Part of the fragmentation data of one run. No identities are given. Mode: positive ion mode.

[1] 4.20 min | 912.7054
  104.0794 = 0.03
  262.1278 = 0.04
  510.3907 = 0.12
  616.3865 = 0.05
  912.7068 = 1.00

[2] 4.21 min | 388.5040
  71.0538 = 0.05
  102.0647 = 0.06
  148.9997 = 1.00
  151.0512 = 0.07
  167.0120 = 0.13
  311.2844 = 0.12
  386.2607 = 0.28
  386.3531 = 0.08

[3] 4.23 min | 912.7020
  104.0787 = 0.03
  262.1256 = 0.08
  376.2080 = 0.07
  377.2258 = 0.04
  510.3974 = 0.10
  616.3920 = 0.09
  912.7036 = 1.00

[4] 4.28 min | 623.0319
  289.9312 = 0.06
  331.9442 = 0.12
  351.9527 = 0.08
  393.9640 = 0.19
  413.9717 = 0.14
  415.9671 = 0.12
  455.9834 = 0.17
  457.9796 = 0.06
  475.9894 = 0.20
  477.9853 = 0.34
  540.0043 = 0.82
  541.0073 = 0.09
  558.0156 = 0.28
  623.0318 = 1.00

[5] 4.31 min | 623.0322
  289.9323 = 0.07
  331.9448 = 0.11
  351.9515 = 0.08
  393.9644 = 0.18
  413.9715 = 0.13
  415.9676 = 0.11
  455.9830 = 0.16
  457.9784 = 0.06
  475.9898 = 0.19
  477.9857 = 0.33
  540.0042 = 0.85
  541.0071 = 0.09
  558.0154 = 0.28
  623.0318 = 1.00

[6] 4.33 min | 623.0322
  289.9324 = 0.06
  331.9447 = 0.10
  351.9517 = 0.08
  393.9642 = 0.19
  413.9713 = 0.13
  415.9682 = 0.12
  455.9837 = 0.15
  457.9791 = 0.05
  475.9910 = 0.19
  477.9854 = 0.32
  540.0045 = 0.86
  541.0068 = 0.10
  558.0153 = 0.29
  623.0319 = 1.00

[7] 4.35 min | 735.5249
  732.6680 = 0.05
  733.6729 = 0.04
  735.5236 = 1.00

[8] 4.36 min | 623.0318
  289.9326 = 0.06
  331.9449 = 0.10
  351.9511 = 0.07
  393.9637 = 0.21
  413.9712 = 0.12
  415.9670 = 0.12
  455.9831 = 0.18
  457.9781 = 0.06
  475.9901 = 0.19
  477.9857 = 0.33
  540.0040 = 0.82
  541.0067 = 0.10
  558.0159 = 0.28
  623.0317 = 1.00

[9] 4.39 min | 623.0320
  289.9306 = 0.06
  331.9442 = 0.11
  351.9509 = 0.09
  393.9642 = 0.19
  413.9707 = 0.11
  415.9669 = 0.13
  455.9828 = 0.18
  457.9789 = 0.06
  475.9896 = 0.21
  477.9856 = 0.34
  540.0038 = 0.88
  541.0070 = 0.10
  558.0154 = 0.29
  623.0314 = 1.00

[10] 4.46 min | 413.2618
  119.0567 = 0.08
  301.1286 = 0.11
  311.2863 = 1.00
  312.2880 = 0.30
  331.2079 = 0.08

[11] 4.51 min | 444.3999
  109.0740 = 0.03
  311.2843 = 1.00
  312.2895 = 0.36
  325.3005 = 0.25
  326.3025 = 0.07
  444.3992 = 0.14

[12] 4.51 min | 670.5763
  267.1083 = 0.05
  283.2491 = 0.10
  284.2571 = 0.08
  311.2844 = 0.07
  374.2590 = 0.37
  375.2610 = 0.08
  386.2596 = 0.06
  632.4741 = 0.06
  667.5696 = 0.04
  668.5443 = 0.06
  668.6205 = 0.10
  670.5738 = 1.00

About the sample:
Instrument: impact HD
Study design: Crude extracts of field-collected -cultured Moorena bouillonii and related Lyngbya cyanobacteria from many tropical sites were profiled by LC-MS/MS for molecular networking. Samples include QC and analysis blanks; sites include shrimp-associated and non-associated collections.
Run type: pooled QC
Title: Moorena bouillonii extracts
